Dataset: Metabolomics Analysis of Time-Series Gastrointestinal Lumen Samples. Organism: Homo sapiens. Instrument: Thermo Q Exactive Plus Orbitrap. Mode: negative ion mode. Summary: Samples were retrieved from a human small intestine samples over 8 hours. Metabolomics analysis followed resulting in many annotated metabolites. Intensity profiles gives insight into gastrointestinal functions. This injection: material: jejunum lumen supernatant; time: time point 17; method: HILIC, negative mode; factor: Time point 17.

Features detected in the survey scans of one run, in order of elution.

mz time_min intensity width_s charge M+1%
131.033 2.89 1.2e6 2 - -
100.932 2.92 2.6e6 2 - -
147.065 2.92 2.3e6 3 1 7
117.054 2.92 8.6e5 2 - -
116.927 2.92 8.1e5 3 - -
131.033 2.92 2.2e6 3 1 5
191.072 2.93 2.2e6 3 1 7
239.996 2.94 1.7e6 13 1 11
116.927 2.94 9.5e5 2 - -
91.002 2.94 8.5e5 6 - -
117.054 2.95 1.1e6 2 1 6
515.303 2.95 9.5e5 17 1 29
89.023 2.95 7.2e5 3 1 4
103.038 2.95 3.3e6 6 1 5
100.932 2.95 2.7e6 2 - -
61.987 2.95 1.5e6 3 - -
231.930 2.97 1.4e6 92 - -
182.081 2.98 1.1e6 6 1 10
91.002 3.00 8.4e5 5 - -
115.919 3.02 1.0e6 3 - -
115.919 3.07 9.3e5 1 - -
91.002 3.07 8.4e5 3 - -
100.932 3.08 2.3e6 3 - -
115.919 3.11 1.0e6 2 - -
178.049 3.12 8.4e6 7 1 10
100.932 3.12 2.2e6 2 - -
115.919 3.16 1.0e6 4 - -
100.932 3.17 2.1e6 3 - -
115.919 3.20 9.3e5 2 - -
91.002 3.20 8.5e5 6 - -
100.932 3.21 2.0e6 4 - -
115.919 3.22 1.1e6 2 - -
100.932 3.29 2.0e6 3 - -
115.919 3.32 1.1e6 6 - -
100.932 3.33 2.0e6 3 - -
91.002 3.34 8.5e5 9 - -
196.046 3.37 2.5e6 7 1 7
100.932 3.38 1.9e6 2 - -
115.919 3.39 1.1e6 2 - -
100.932 3.41 2.0e6 2 - -
115.919 3.42 1.0e6 2 - -
100.932 3.44 2.1e6 3 - -
91.002 3.46 8.2e5 4 - -
115.919 3.48 1.2e6 2 - -
115.919 3.49 1.2e6 3 - -
100.932 3.53 2.1e6 2 - -
91.002 3.55 8.2e5 8 - -
218.102 3.57 2.9e6 6 1 10
100.932 3.61 2.0e6 3 - -
115.919 3.65 1.1e6 3 1 1
100.932 3.67 2.0e6 2 - -
115.919 3.67 9.3e5 1 - -
115.919 3.70 1.0e6 4 - -
100.932 3.73 2.0e6 4 - -
100.932 3.77 1.9e6 2 - -
100.932 3.79 1.9e6 1 - -
115.919 3.81 1.0e6 2 - -
100.932 3.83 1.8e6 1 - -
89.023 3.83 1.4e6 2 - -
446.289 3.84 6.2e6 19 1 30
100.932 3.84 1.9e6 1 - -
115.919 3.84 8.5e5 1 - -
89.023 3.85 6.9e6 1 1 2
115.919 3.86 9.5e5 1 - -
91.002 3.87 8.9e5 17 1 3
100.932 3.88 2.1e6 3 - -
115.019 3.88 1.1e6 2 - -
91.027 3.90 8.5e5 3 - -
115.019 3.92 1.5e6 2 - -
89.023 3.93 1.4e8 1 - -
89.023 3.95 1.6e8 2 - -
115.019 3.95 1.7e6 3 - -
89.023 3.97 1.7e8 2 1 0
115.019 3.99 1.7e6 1 1 7
89.023 3.99 1.8e8 2 - -
201.037 3.99 1.7e6 36 - -
135.025 4.02 7.4e5 22 - -
89.038 4.03 1.9e6 2 - -
91.027 4.04 1.4e6 4 - -
188.948 4.04 8.1e5 26 - -
91.002 4.05 8.9e5 4 - -
89.023 4.06 1.9e8 5 - -
91.002 4.07 8.0e5 3 - -
187.040 4.09 9.9e6 39 - -
90.026 4.09 6.5e6 33 - -
181.049 4.09 6.2e6 15 1 9
186.044 4.09 2.5e6 39 - -
100.932 4.09 2.4e6 11 - -
115.019 4.09 1.9e6 2 - -
243.967 4.09 1.3e6 40 - -
89.007 4.10 1.9e6 1 - -
117.018 4.11 7.9e6 2 1 5
89.023 4.13 1.7e8 5 - -
91.002 4.13 9.2e5 2 - -
89.007 4.16 1.8e6 6 - -
115.019 4.16 1.7e6 3 - -
89.020 4.16 1.1e6 6 - -
89.038 4.17 1.9e6 6 - -
100.932 4.19 1.9e6 7 - -
89.019 4.19 1.2e6 4 - -
